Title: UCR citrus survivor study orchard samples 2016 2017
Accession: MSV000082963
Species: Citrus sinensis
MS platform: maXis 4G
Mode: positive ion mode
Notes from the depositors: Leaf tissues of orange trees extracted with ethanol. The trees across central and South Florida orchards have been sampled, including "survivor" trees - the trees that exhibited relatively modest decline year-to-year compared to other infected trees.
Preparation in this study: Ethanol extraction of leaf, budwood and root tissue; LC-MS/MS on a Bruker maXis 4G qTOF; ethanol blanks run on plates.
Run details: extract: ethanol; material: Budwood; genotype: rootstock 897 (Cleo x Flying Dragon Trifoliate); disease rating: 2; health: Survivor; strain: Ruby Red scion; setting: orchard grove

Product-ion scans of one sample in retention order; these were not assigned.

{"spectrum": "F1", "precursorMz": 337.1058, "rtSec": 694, "mass_to_charge": [81.0689, 83.0851, 97.0656, 121.0969, 122.9774, 139.1152, 153.1244, 186.8761, 200.8833, 200.9482, 214.0461, 223.1349, 254.2459, 296.1482, 308.9011, 312.8680, 315.9898, 321.3036, 334.3297, 337.1068], "ab": [4, 7, 3, 3, 2, 3, 4, 4, 3, 3, 6, 3, 3, 4, 3, 3, 4, 4, 3, 100]}

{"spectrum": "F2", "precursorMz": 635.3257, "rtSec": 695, "mass_to_charge": [405.2094, 431.1914, 433.1995, 433.2358, 434.2042, 434.2403, 435.2415, 445.1994, 446.2124, 447.2132, 448.2253, 460.2247, 461.2280, 462.2359, 473.2289, 487.2482, 489.2650, 533.2572, 534.2483, 535.2584, 561.2887, 562.2838, 563.3012, 564.3107, 589.2825, 607.3010, 632.9379, 635.3226], "ab": [1, 3, 2, 3, 1, 2, 1, 5, 2, 7, 3, 5, 8, 2, 2, 3, 1, 2, 2, 1, 11, 7, 4, 3, 2, 2, 2, 100]}

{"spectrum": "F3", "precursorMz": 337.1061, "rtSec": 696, "mass_to_charge": [95.0854, 169.8778, 176.9586, 223.0915, 223.2028, 238.0655, 246.8852, 272.8870, 275.9139, 288.8768, 308.0481, 310.1203, 335.1446, 335.3085, 337.1075], "ab": [9, 5, 7, 5, 6, 9, 8, 5, 8, 9, 12, 5, 4, 10, 100]}

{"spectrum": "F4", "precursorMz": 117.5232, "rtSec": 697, "mass_to_charge": [74.9316, 76.9324, 94.9463, 103.9405], "ab": [100, 42, 74, 39]}

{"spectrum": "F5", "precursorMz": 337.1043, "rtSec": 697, "mass_to_charge": [83.0856, 97.1065, 99.0772, 139.1072, 163.9155, 185.8817, 202.8860, 233.8974, 274.9028, 280.8126, 294.0671, 308.8439, 310.0760, 311.8620, 317.9263, 318.9978, 337.1061], "ab": [7, 11, 10, 9, 6, 11, 8, 7, 11, 8, 15, 7, 5, 8, 8, 9, 100]}

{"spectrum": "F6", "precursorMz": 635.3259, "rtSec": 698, "mass_to_charge": [79.9901, 218.0844, 219.0163, 274.9642, 279.1095, 321.3046, 406.2107, 418.2214, 427.3766, 430.2030, 446.2103, 446.2513, 447.2204, 459.2400, 460.2259, 461.2337, 489.2725, 519.2767, 533.2553, 535.2650, 560.2337, 561.2845, 562.2863, 563.3062, 564.2983, 607.2849, 633.2047, 635.3226], "ab": [3, 4, 4, 4, 3, 4, 4, 6, 6, 3, 3, 4, 10, 4, 3, 24, 3, 5, 5, 3, 6, 29, 3, 8, 6, 6, 3, 100]}

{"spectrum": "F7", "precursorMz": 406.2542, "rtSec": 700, "mass_to_charge": [85.0284, 96.9981, 97.0308, 99.0440, 125.1216, 127.0386, 133.0005, 145.0494, 167.0314, 179.0343, 187.0222, 193.0497, 244.0547, 245.2272, 272.2136, 314.1455, 325.1895, 340.1718, 382.1694, 384.2423, 385.7384, 386.7567, 388.2146, 388.2452, 394.7438, 395.2563, 395.7420, 397.2424], "ab": [29, 8, 21, 9, 9, 23, 11, 19, 13, 12, 8, 8, 9, 9, 9, 10, 10, 9, 9, 14, 51, 11, 12, 8, 100, 20, 40, 8]}

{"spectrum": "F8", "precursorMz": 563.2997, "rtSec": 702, "mass_to_charge": [196.1039, 268.9243, 322.7457, 394.2126, 405.2011, 406.2147, 419.2225, 420.2296, 433.2278, 434.2151, 434.2460, 435.2527, 447.2194, 447.2762, 448.2203, 448.2538, 461.2299, 463.2542, 472.3844, 474.2330, 506.2385, 507.2722, 517.2596, 534.2680, 535.2716, 536.3092, 537.3084, 563.3021], "ab": [2, 2, 2, 2, 7, 2, 8, 2, 5, 3, 4, 11, 11, 3, 7, 2, 5, 3, 3, 2, 3, 8, 3, 5, 10, 2, 3, 100]}

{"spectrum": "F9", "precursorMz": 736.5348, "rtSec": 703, "mass_to_charge": [80.9495, 86.0617, 129.0657, 137.1334, 162.9982, 184.0711, 185.0500, 205.1005, 261.2202, 304.2588, 306.1227, 322.2448, 388.2388, 432.7545, 436.5122, 482.3058, 525.6339, 552.5023, 658.0139, 699.4723, 699.8094, 714.9869, 722.4863, 731.6638, 732.8283, 732.9929, 734.3015, 736.5351], "ab": [1, 2, 1, 1, 1, 1, 1, 1, 1, 1, 1, 1, 1, 1, 1, 1, 1, 1, 1, 2, 1, 1, 1, 1, 1, 1, 1, 100]}

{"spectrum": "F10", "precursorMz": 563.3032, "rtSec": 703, "mass_to_charge": [157.1089, 216.9150, 268.0362, 320.1155, 363.2213, 376.1700, 394.3011, 400.7744, 405.1998, 406.2191, 419.2212, 420.2318, 433.1997, 433.2387, 434.2021, 434.2453, 435.2539, 436.2567, 447.2173, 449.2566, 461.2488, 462.2304, 495.4697, 506.2074, 507.2799, 535.2876, 540.4397, 563.3037], "ab": [2, 2, 2, 2, 2, 2, 2, 2, 6, 4, 6, 8, 6, 3, 2, 5, 7, 2, 18, 2, 3, 3, 2, 2, 4, 7, 2, 100]}

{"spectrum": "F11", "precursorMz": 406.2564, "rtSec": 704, "mass_to_charge": [82.0366, 83.0834, 91.0393, 97.0259, 127.0422, 145.0486, 159.9967, 165.9919, 236.9897, 245.2219, 246.0602, 254.0777, 262.2527, 292.0788, 306.1953, 357.8368, 384.7466, 385.7416, 385.9994, 386.2420, 386.7425, 387.2378, 394.2208, 394.7437, 395.7480, 396.2507, 396.7467, 406.2531], "ab": [10, 10, 14, 10, 30, 12, 11, 11, 11, 14, 15, 10, 11, 8, 11, 9, 10, 100, 10, 30, 33, 18, 15, 77, 25, 12, 9, 25]}

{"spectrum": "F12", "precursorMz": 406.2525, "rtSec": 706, "mass_to_charge": [85.0293, 98.0913, 145.0498, 157.0301, 177.9766, 179.0071, 183.0460, 200.0196, 232.0454, 247.8875, 255.0817, 303.8166, 326.1285, 362.9422, 369.7065, 385.7055, 385.7419, 386.2440, 386.7384, 387.2439, 387.7478, 393.4577, 394.7456, 394.8820, 395.2485, 395.7415, 396.2433, 404.3466], "ab": [14, 14, 48, 11, 9, 10, 9, 12, 9, 9, 14, 11, 9, 10, 16, 11, 100, 46, 16, 41, 20, 11, 68, 9, 37, 50, 9, 9]}

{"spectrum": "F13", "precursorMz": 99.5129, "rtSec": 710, "mass_to_charge": [84.5054, 88.0069, 90.5067, 97.0109, 97.5098, 98.0067, 99.5133], "ab": [11, 58, 12, 100, 16, 10, 78]}

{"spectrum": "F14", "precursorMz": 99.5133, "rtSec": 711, "mass_to_charge": [87.9872, 88.0081, 97.0017, 97.0416, 98.0035], "ab": [74, 100, 93, 63, 72]}

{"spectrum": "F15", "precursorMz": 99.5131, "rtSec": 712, "mass_to_charge": [78.9983, 83.0839, 88.0041, 88.0252, 97.0116, 98.0085], "ab": [25, 26, 100, 26, 80, 24]}

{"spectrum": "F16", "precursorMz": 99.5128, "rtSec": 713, "mass_to_charge": [81.0722, 88.0043, 93.0012, 97.0098, 98.0087], "ab": [34, 37, 31, 100, 33]}

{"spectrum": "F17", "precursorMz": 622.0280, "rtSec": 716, "mass_to_charge": [115.0323, 140.0388, 186.0150, 190.9037, 269.9438, 290.9382, 292.9305, 292.9492, 300.9750, 331.9380, 350.8048, 351.9366, 415.9702, 447.7229, 455.9835, 457.9850, 460.2231, 498.4062, 508.6567, 535.6486, 540.0034, 557.6610, 558.0173, 574.6230, 583.4091, 618.9197, 619.6049, 622.0305], "ab": [5, 5, 6, 13, 8, 5, 5, 6, 5, 5, 5, 6, 5, 6, 10, 6, 5, 5, 5, 6, 7, 8, 9, 5, 8, 6, 5, 100]}

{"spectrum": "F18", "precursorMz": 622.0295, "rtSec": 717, "mass_to_charge": [107.9667, 122.9914, 178.9925, 190.9065, 226.9529, 228.9236, 242.8470, 243.9432, 245.9276, 268.9183, 279.9087, 284.8183, 308.8362, 309.1890, 333.9426, 352.8051, 455.9884, 457.9866, 460.8340, 469.7401, 473.9850, 494.0034, 508.6934, 516.9567, 518.5948, 540.0150, 620.3771, 622.0340], "ab": [7, 6, 5, 8, 6, 5, 6, 6, 7, 5, 6, 12, 6, 8, 6, 6, 11, 9, 6, 6, 5, 5, 7, 7, 5, 8, 9, 100]}

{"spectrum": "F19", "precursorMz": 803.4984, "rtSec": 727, "mass_to_charge": [91.0418, 97.0328, 161.1317, 164.1161, 174.9895, 176.1351, 204.9915, 254.0711, 255.1956, 261.2190, 279.0860, 289.0584, 300.0629, 335.2676, 394.2442, 489.7357, 497.3138, 498.7671, 519.2913, 520.2806, 521.3014, 661.5744, 799.3210, 799.5259, 800.4530, 800.5297, 801.5378, 803.5006], "ab": [4, 4, 3, 3, 3, 3, 4, 3, 3, 3, 4, 3, 3, 8, 3, 3, 5, 4, 5, 5, 3, 4, 3, 100, 7, 37, 10, 20]}

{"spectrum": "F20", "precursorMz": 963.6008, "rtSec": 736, "mass_to_charge": [173.1323, 191.9002, 261.2320, 276.9046, 309.9967, 320.1967, 322.8010, 335.1899, 335.2622, 405.1364, 465.1293, 467.0810, 609.3295, 681.3569, 682.3455, 683.3465, 685.3704, 685.4080, 687.4045, 699.9703, 792.5430, 797.5388, 801.5553, 872.0061, 872.3260, 878.6020, 922.3836, 963.6089], "ab": [7, 5, 4, 5, 5, 9, 6, 5, 11, 6, 8, 5, 6, 8, 5, 12, 10, 5, 5, 6, 5, 6, 16, 5, 5, 5, 6, 100]}

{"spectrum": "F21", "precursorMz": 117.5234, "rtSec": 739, "mass_to_charge": [92.9487, 94.9365, 112.9573, 115.9640], "ab": [77, 68, 100, 55]}

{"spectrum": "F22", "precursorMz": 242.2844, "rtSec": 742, "mass_to_charge": [143.9708, 162.9098, 173.0763, 185.8935, 189.0530, 220.0264, 225.0623, 233.9007, 235.8828, 242.2861], "ab": [6, 9, 13, 9, 7, 8, 7, 7, 5, 100]}

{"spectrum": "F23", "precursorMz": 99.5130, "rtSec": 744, "mass_to_charge": [78.9993, 88.0051, 93.0039, 97.0096, 98.0079], "ab": [11, 43, 7, 100, 8]}

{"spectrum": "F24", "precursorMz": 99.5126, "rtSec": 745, "mass_to_charge": [74.9367, 88.0057, 97.0090, 98.0097], "ab": [8, 9, 100, 25]}

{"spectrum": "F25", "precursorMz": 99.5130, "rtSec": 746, "mass_to_charge": [76.9346, 88.0053, 97.0114, 98.0089], "ab": [16, 26, 100, 11]}

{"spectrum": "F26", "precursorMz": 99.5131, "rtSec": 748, "mass_to_charge": [78.9993, 88.0039, 97.0104], "ab": [11, 33, 100]}

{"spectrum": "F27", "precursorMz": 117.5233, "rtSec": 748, "mass_to_charge": [98.9498], "ab": [100]}

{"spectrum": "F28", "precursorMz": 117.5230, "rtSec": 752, "mass_to_charge": [76.9345, 93.9641, 94.9433, 97.9505, 105.0216], "ab": [47, 91, 100, 53, 65]}

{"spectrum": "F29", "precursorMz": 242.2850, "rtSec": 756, "mass_to_charge": [85.1016, 90.9729, 115.9643, 162.1006, 175.0013, 184.0588, 198.2200, 210.1208, 216.1103, 233.8994, 242.2825], "ab": [9, 9, 14, 7, 6, 5, 8, 6, 6, 11, 100]}

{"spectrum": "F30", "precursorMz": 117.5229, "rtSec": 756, "mass_to_charge": [76.9303, 92.9486, 93.9595, 94.9422, 104.9393], "ab": [63, 60, 63, 100, 94]}
